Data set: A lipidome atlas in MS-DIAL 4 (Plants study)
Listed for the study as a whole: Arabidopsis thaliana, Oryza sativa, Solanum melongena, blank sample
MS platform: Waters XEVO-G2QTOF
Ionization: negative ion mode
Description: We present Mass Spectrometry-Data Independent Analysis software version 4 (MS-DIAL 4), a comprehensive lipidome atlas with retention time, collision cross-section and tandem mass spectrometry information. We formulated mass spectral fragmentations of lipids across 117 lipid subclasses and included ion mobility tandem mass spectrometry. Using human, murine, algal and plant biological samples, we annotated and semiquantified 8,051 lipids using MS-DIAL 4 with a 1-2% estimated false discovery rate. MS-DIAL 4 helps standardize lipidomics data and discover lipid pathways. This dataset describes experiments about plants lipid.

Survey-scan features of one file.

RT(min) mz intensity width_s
9.40 195.811 3.9e2 1
9.40 231.929 3.6e2 2
9.40 320.719 2.7e2 2
9.40 239.897 2.2e2 2
9.41 159.976 4.2e2 1
9.41 160.889 2.4e2 2
9.41 148.053 2.2e2 3
9.41 150.065 4.5e2 3
9.41 197.805 2.8e2 2
9.41 144.882 5.0e2 9
9.41 134.037 3.2e2 1
9.42 219.849 2.3e2 4
9.42 146.964 5.8e2 2
9.42 127.053 3.2e2 1
9.43 245.948 3.0e2 8
9.43 974.824 2.5e2 2
9.43 377.276 2.2e2 2
9.43 130.044 4.7e2 3
9.43 144.926 3.1e2 1
9.43 255.823 3.1e2 6
9.44 695.470 3.1e2 8
9.44 669.450 2.6e2 2
9.44 221.838 2.8e2 3
9.44 102.932 2.6e2 4
9.44 125.035 2.5e2 4
9.44 226.898 2.5e2 4
9.44 110.037 2.2e2 6
9.45 219.841 3.2e2 4
9.45 377.270 2.6e2 1
9.46 137.032 2.3e2 4
9.46 937.537 5.1e2 4
9.46 124.053 3.6e2 7
9.46 162.892 2.7e2 5
9.46 320.716 2.5e2 1
9.46 130.039 2.3e2 1
9.47 187.943 3.8e2 4
9.47 121.036 3.4e2 2
9.47 136.053 3.2e2 2
9.47 204.942 2.6e2 2
9.47 146.964 4.5e2 3
9.47 231.930 3.5e2 2
9.47 938.544 2.4e2 2
9.47 136.894 2.3e2 2
9.48 144.882 5.3e2 5
9.48 146.968 3.7e2 5
9.48 137.012 2.6e2 2
9.48 224.898 2.4e2 7
9.48 257.817 2.3e2 5
9.48 324.713 2.2e2 1
9.49 485.283 3.5e2 3
9.49 142.882 3.2e2 5
9.49 119.949 2.2e2 2
9.49 221.845 4.3e2 2
9.50 693.443 4.0e2 2
9.50 148.050 3.6e2 3
9.50 134.037 4.1e2 4
9.50 245.948 3.5e2 4
9.50 144.924 2.6e2 4
9.50 249.978 2.2e2 3
9.51 113.032 2.2e2 2
9.51 695.456 4.7e2 3
9.51 106.042 4.4e2 1
9.52 102.934 2.6e2 3
9.52 125.036 2.3e2 6
9.52 138.067 2.2e2 3
9.52 160.896 2.4e2 2
9.52 146.881 2.2e2 4
9.53 158.894 2.9e2 2
9.53 226.895 3.0e2 2
9.53 113.002 2.5e2 2
9.53 111.018 2.3e2 4
9.54 231.929 5.2e2 3
9.54 197.809 3.2e2 6
9.55 106.042 5.3e2 2
9.55 201.958 2.4e2 2
9.55 377.270 2.2e2 3
9.56 112.987 2.5e2 1
9.57 124.055 4.2e2 2
9.57 243.954 2.8e2 3
9.57 127.051 2.3e2 3
9.57 693.442 2.2e2 4
9.58 187.942 6.1e2 2
9.58 695.464 3.0e2 2
9.58 322.707 2.6e2 2
9.58 107.024 2.5e2 4
9.59 123.057 4.1e2 3
9.59 671.461 2.5e2 8
9.60 231.935 3.0e2 2
9.60 162.894 2.7e2 5
9.60 201.955 2.4e2 2
9.60 127.049 2.3e2 2
9.61 124.052 5.4e2 3
9.61 150.066 4.9e2 2
9.61 142.883 4.4e2 2
9.61 125.032 3.3e2 2
9.62 377.266 3.8e2 2
9.62 189.864 2.4e2 2
9.63 144.882 4.0e2 2
9.63 695.476 3.1e2 1
9.63 137.009 2.7e2 3
9.64 123.056 3.4e2 2
9.64 107.028 2.5e2 3
9.64 106.040 4.4e2 10
9.64 121.038 2.8e2 2
9.64 148.050 2.6e2 2
9.65 160.892 3.1e2 2
9.65 160.973 2.7e2 2
9.65 245.949 2.4e2 2
9.66 243.950 5.1e2 2
9.66 320.715 2.9e2 3
9.66 142.881 3.8e2 3
9.66 110.042 2.6e2 9
9.66 669.455 3.9e2 1
9.66 101.936 3.4e2 3
9.66 122.033 2.7e2 1
9.68 123.052 2.8e2 1
9.68 159.977 3.9e2 3
9.68 162.895 2.4e2 2
9.68 219.846 4.0e2 3
9.69 125.037 2.5e2 5
9.69 224.898 3.4e2 3
9.70 187.941 5.1e2 3
9.70 124.047 2.7e2 2
9.71 321.905 3.9e2 2
9.72 110.035 3.0e2 2
9.72 134.034 2.7e2 3
9.72 142.885 4.1e2 4
9.72 127.051 3.4e2 4
9.73 125.034 3.4e2 1
9.73 144.922 3.1e2 5
9.74 137.039 2.7e2 2
9.74 107.023 2.3e2 1
9.74 150.065 3.3e2 3
9.75 197.806 3.4e2 3
9.75 257.821 3.3e2 1
9.75 243.951 2.6e2 2
9.75 130.044 2.3e2 4
9.76 189.861 2.2e2 2
9.77 144.882 5.2e2 3
9.77 116.928 2.4e2 2
9.77 146.965 4.7e2 3
9.77 671.462 3.4e2 2
9.78 201.953 3.3e2 2
9.78 121.040 2.9e2 2
9.78 224.898 2.2e2 2
9.78 137.008 4.1e2 2
9.78 195.810 2.4e2 2
9.79 159.977 4.5e2 3
9.79 937.530 3.3e2 2
9.79 245.947 3.1e2 4
9.79 255.820 2.3e2 3
9.79 243.948 3.0e2 4
9.81 695.466 3.4e2 3
9.81 101.931 3.0e2 1
9.81 120.057 2.8e2 2
9.81 148.050 3.1e2 4
9.81 155.049 2.6e2 2
9.82 146.966 4.4e2 2
9.83 134.037 3.4e2 4
9.83 159.974 4.6e2 3
9.83 1003.829 2.8e2 1
9.84 240.869 2.9e2 3
9.84 243.954 2.2e2 3
9.85 937.539 3.0e2 3
9.85 102.930 3.0e2 1
9.85 138.062 2.9e2 2
9.86 110.039 3.5e2 2
9.86 322.713 2.6e2 3
9.86 136.052 5.0e2 2
9.86 255.825 3.6e2 1
9.86 152.044 2.8e2 3
9.86 106.044 2.7e2 2
9.86 150.065 2.6e2 2
9.86 121.040 2.3e2 3
9.87 257.821 2.8e2 4
9.87 181.936 2.6e2 1
9.87 195.812 2.5e2 4
9.88 137.032 2.5e2 2
9.88 107.024 3.1e2 2
9.89 139.002 3.4e2 2
9.89 102.932 3.1e2 2
9.89 1003.849 3.6e2 4
9.89 150.070 3.1e2 2
9.90 130.041 3.4e2 3
9.91 162.893 3.2e2 3
9.91 160.890 3.1e2 7
9.91 671.477 2.2e2 2
9.91 160.895 2.8e2 3
9.92 136.053 4.2e2 2
9.92 197.808 4.1e2 2
9.92 485.288 2.7e2 2
9.92 218.878 2.4e2 2
9.93 695.455 2.3e2 2
9.93 124.050 4.4e2 3
9.93 134.039 3.6e2 2
9.93 162.839 3.2e2 2
9.93 111.021 2.5e2 4
9.94 101.933 3.3e2 6
9.94 137.007 2.9e2 3
9.94 138.029 2.6e2 2
